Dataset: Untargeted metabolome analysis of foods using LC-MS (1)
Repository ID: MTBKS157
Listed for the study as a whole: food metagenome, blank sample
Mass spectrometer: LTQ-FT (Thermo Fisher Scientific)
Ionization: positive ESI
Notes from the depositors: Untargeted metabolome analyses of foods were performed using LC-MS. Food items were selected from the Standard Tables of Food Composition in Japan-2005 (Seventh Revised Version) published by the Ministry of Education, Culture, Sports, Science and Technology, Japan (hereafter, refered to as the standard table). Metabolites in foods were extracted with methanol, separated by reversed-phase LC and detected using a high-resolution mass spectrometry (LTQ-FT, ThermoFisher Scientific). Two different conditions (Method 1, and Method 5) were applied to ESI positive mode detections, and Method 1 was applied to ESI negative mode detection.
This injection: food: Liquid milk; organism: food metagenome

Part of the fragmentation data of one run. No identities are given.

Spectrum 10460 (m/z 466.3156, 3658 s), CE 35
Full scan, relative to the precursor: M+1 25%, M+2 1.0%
356.360   5 | 374.174   12 | 413.283   26 | 431.353   98 | 448.252   7 | 449.274   100

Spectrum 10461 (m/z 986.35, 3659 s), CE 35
680.385   21 | 742.586   25 | 754.902   31 | 826.347   35 | 867.887   75 | 884.157   100 | 917.955   22 | 965.082   46 | 974.951   31 | 977.003   24

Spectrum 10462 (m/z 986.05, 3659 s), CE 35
732.382   18 | 795.433   21 | 840.102   31 | 856.355   100 | 870.091   41 | 885.357   61 | 917.775   58 | 930.149   75 | 932.430   20 | 933.904   16

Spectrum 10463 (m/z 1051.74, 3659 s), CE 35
731.096   87 | 971.201   100 | 995.290   18

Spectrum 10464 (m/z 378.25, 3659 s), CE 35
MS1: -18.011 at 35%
165.123   24 | 183.108   20 | 289.189   26 | 301.286   26 | 307.372   39 | 308.801   31 | 329.022   61 | 342.984   25 | 360.283   100 | 361.025   46

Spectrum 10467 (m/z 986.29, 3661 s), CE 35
442.664   28 | 511.145   15 | 730.966   26 | 938.290   81 | 941.666   77 | 942.744   26 | 950.335   19 | 965.825   23 | 968.243   29 | 969.299   100

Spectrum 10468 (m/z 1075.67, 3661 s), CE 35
703.979   4 | 819.087   4 | 914.055   6 | 917.390   3 | 1012.404   100 | 1035.487   52 | 1040.314   13 | 1053.883   23 | 1056.826   9 | 1057.591   11

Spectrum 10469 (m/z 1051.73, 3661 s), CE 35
346.165   57 | 458.388   42 | 636.169   39 | 725.426   31 | 884.605   100 | 1010.562   26

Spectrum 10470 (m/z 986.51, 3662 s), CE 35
682.790   39 | 847.047   45 | 863.091   92 | 865.090   41 | 879.507   47 | 940.648   51 | 961.843   39 | 966.371   82 | 968.161   64 | 969.195   100

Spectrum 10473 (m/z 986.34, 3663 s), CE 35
575.616   15 | 712.564   11 | 792.256   26 | 830.233   13 | 897.442   21 | 941.292   100

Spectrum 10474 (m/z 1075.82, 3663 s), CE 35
423.312   33 | 489.291   59 | 898.705   32 | 1014.082   100 | 1053.665   25 | 1062.572   14

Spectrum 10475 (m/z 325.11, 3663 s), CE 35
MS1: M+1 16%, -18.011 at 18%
212.078   4 | 268.182   100 | 269.180   58 | 279.143   3 | 289.007   13 | 307.133   15

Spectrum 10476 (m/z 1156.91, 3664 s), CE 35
309.383   28 | 731.144   20 | 842.521   18 | 949.510   18 | 1034.626   47 | 1073.751   10 | 1093.841   100 | 1113.780   29 | 1122.397   60 | 1148.313   18

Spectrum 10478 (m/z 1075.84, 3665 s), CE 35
725.501   28 | 947.435   67 | 977.596   49 | 1058.367   100

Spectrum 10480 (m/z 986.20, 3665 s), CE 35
742.807   50 | 754.971   50 | 865.008   34 | 868.506   29 | 870.832   30 | 899.947   31 | 957.136   38 | 964.628   100 | 966.302   86 | 968.219   36

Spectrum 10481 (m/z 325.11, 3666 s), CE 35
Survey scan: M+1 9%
228.807   4 | 237.147   2 | 264.261   5 | 268.095   71 | 269.225   100 | 271.154   9 | 281.292   5 | 289.318   23 | 306.737   4 | 307.339   15

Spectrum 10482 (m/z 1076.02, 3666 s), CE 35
825.478   28 | 863.083   22 | 864.257   29 | 897.618   41 | 899.455   35 | 963.424   42 | 1015.048   47 | 1037.179   64 | 1048.591   24 | 1056.511   100

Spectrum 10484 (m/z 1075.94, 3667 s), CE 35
791.823   100 | 845.520   27 | 984.391   29

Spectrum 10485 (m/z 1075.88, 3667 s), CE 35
791.810   70 | 1026.310   48 | 1035.666   17 | 1036.928   100 | 1046.918   56 | 1053.859   30 | 1054.623   76

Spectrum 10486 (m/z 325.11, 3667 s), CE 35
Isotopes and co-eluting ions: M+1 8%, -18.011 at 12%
212.014   3 | 258.840   2 | 268.133   100 | 269.226   72 | 271.074   4 | 289.104   6 | 307.024   15 | 307.895   5

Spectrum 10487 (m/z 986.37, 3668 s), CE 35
499.291   14 | 653.870   11 | 734.689   14 | 737.289   15 | 743.113   27 | 823.131   26 | 852.309   12 | 864.537   23 | 938.248   48 | 965.596   100

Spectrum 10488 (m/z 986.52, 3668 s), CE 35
590.649   38 | 726.037   45 | 879.865   69 | 921.313   49 | 926.994   100 | 938.766   48 | 941.422   50 | 947.301   72 | 964.940   75 | 969.733   99

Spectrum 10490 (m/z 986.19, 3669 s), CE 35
647.641   42 | 791.910   51 | 826.706   28 | 864.232   35 | 929.912   40 | 942.765   51 | 943.793   24 | 949.147   51 | 953.413   100 | 959.609   25

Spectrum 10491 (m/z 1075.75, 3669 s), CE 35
410.415   15 | 672.916   12 | 759.704   19 | 786.941   29 | 851.228   33 | 863.566   22 | 871.287   100 | 884.849   14 | 1063.953   10

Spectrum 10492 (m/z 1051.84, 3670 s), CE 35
314.418   20 | 789.305   42 | 892.904   100

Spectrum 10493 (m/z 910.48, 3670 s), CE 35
250.254   6 | 305.725   8 | 358.667   5 | 548.434   14 | 743.021   25 | 825.506   100 | 835.187   26 | 838.646   11

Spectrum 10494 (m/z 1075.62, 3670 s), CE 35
305.370   59 | 653.663   100 | 748.141   19 | 863.454   87 | 899.753   27 | 1010.033   17 | 1052.153   86 | 1054.113   43

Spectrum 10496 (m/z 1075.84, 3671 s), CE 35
495.151   31 | 743.197   13 | 754.845   18 | 791.988   100 | 829.360   72 | 899.693   41 | 930.891   34

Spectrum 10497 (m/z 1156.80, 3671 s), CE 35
1064.635   15 | 1085.232   5 | 1086.188   37 | 1099.706   7 | 1110.485   27 | 1111.665   28 | 1129.815   7 | 1136.225   100

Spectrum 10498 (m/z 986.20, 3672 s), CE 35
772.511   52 | 793.250   68 | 852.779   65 | 932.652   29 | 941.176   35 | 954.026   38 | 956.912   100 | 964.096   26 | 965.616   94 | 968.991   91

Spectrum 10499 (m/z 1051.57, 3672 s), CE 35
627.614   41 | 963.827   100 | 970.112   95 | 1025.271   76 | 1032.844   43

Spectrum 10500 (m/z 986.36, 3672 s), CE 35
575.252   23 | 635.574   19 | 683.835   18 | 725.893   17 | 825.604   40 | 864.245   25 | 929.893   29 | 937.168   100 | 946.787   18 | 955.043   26

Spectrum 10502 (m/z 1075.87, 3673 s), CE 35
547.987   11 | 632.919   57 | 755.292   21 | 787.731   36 | 826.139   100 | 864.453   32 | 918.881   24 | 953.668   64 | 980.000   15 | 1011.315   44

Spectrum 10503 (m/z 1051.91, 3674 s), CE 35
572.869   13 | 609.950   62 | 655.070   29 | 726.355   25 | 922.598   100 | 974.073   45 | 1016.527   75

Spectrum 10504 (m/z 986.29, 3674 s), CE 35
441.149   19 | 495.676   17 | 576.800   14 | 742.678   13 | 784.176   16 | 897.454   10 | 942.720   18 | 944.914   46 | 965.982   100 | 969.376   15

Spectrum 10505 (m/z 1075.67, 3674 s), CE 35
451.899   12 | 512.163   28 | 742.576   66 | 824.571   19 | 839.558   42 | 864.241   8 | 1030.124   17 | 1034.734   19 | 1053.639   100 | 1055.945   11

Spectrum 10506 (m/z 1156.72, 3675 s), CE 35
531.503   56 | 1056.753   53 | 1122.054   100 | 1139.703   47

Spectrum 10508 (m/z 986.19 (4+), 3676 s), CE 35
965.857   24 | 1053.466   17 | 1124.651   22 | 1860.293   17 | 1945.740   66 | 1960.843   100 | 1973.544   23 | 1990.615   27 | 1993.848   41 | 1995.124   61

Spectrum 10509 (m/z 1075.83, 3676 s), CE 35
719.344   16 | 847.934   9 | 889.147   9 | 892.109   10 | 898.916   6 | 988.529   7 | 991.636   4 | 993.865   47 | 1050.057   100

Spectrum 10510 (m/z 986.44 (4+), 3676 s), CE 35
1788.918   100 | 1816.078   55 | 1886.370   50 | 1889.706   22 | 1933.318   18 | 1949.301   29 | 1976.213   17 | 1977.695   22 | 1987.683   37 | 1989.237   69

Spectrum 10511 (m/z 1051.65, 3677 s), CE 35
452.182   64 | 746.561   100 | 920.485   20 | 969.212   17

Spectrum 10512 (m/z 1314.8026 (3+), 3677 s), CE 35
1295.844   41 | 1423.679   36 | 1792.412   93 | 1910.657   41 | 1928.504   100 | 1951.985   43 | 1967.781   48 | 1968.592   33 | 1982.166   92 | 1996.257   63

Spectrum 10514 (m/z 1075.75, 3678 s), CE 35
796.282   8 | 838.186   32 | 898.851   16 | 1018.238   35 | 1035.205   100 | 1040.094   50 | 1041.788   61

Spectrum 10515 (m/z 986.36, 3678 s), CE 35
604.796   27 | 754.600   38 | 792.197   62 | 827.845   29 | 857.687   55 | 898.589   28 | 901.288   54 | 918.406   35 | 937.555   51 | 965.726   100

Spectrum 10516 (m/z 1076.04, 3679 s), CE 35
342.701   20 | 872.536   15 | 898.733   12 | 919.426   21 | 933.672   10 | 995.911   15 | 1013.256   18 | 1054.676   100 | 1056.286   17 | 1065.681   13

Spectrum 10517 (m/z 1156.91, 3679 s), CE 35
498.938   27 | 547.937   19 | 1079.385   100 | 1084.599   34 | 1090.219   76 | 1139.972   13

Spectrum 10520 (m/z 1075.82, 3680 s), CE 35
682.547   6 | 783.547   10 | 937.196   65 | 976.773   14 | 987.617   100

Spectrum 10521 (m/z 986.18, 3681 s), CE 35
548.095   46 | 742.590   100 | 771.353   85 | 848.047   34 | 880.020   37 | 893.192   52 | 900.999   47 | 942.289   28 | 956.475   98 | 966.544   35

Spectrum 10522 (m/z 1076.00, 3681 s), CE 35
587.141   15 | 632.860   52 | 748.670   56 | 771.599   22 | 835.812   100 | 979.430   64 | 984.559   40 | 1007.119   67

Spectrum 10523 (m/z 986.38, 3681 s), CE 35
742.656   23 | 792.131   87 | 863.002   53 | 882.873   40 | 884.073   35 | 895.912   39 | 896.952   41 | 941.155   40 | 956.661   57 | 965.355   100

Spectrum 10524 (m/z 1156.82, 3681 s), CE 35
540.861   100 | 898.802   28 | 901.983   15 | 996.051   31 | 1135.217   60

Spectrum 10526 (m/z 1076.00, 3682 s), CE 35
725.055   16 | 731.068   7 | 754.480   25 | 851.034   17 | 900.256   20 | 961.331   5 | 1054.789   100 | 1059.915   7

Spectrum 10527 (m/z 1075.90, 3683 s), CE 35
514.226   61 | 674.339   37 | 915.448   15 | 1052.501   100

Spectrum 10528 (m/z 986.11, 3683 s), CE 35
324.242   26 | 804.968   44 | 881.703   61 | 895.775   21 | 929.879   46 | 965.400   100 | 966.553   20 | 967.447   71 | 969.402   73 | 970.193   63

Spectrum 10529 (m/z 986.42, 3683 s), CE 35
576.874   28 | 725.845   38 | 742.413   39 | 755.005   25 | 792.752   30 | 844.443   25 | 940.689   40 | 941.737   36 | 956.904   43 | 965.527   100

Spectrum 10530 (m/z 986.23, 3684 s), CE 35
547.553   37 | 674.665   27 | 848.593   25 | 870.198   100 | 870.936   18 | 874.781   42 | 897.557   58 | 900.639   17 | 957.545   98 | 969.768   61

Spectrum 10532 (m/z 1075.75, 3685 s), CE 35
575.312   100 | 731.551   41 | 919.604   29 | 1015.826   63

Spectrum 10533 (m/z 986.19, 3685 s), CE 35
742.911   22 | 846.810   100 | 847.518   18 | 953.692   24 | 956.434   51 | 957.648   29 | 963.370   36 | 968.924   69 | 969.755   17 | 973.939   36

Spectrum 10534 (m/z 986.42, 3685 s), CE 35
524.434   7 | 781.412   9 | 825.686   40 | 891.478   36 | 959.450   100

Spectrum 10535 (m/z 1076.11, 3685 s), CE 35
528.285   100 | 722.409   38 | 725.668   39 | 780.655   44 | 785.828   50 | 820.183   81 | 826.010   38 | 965.736   77 | 1011.227   56 | 1036.252   48
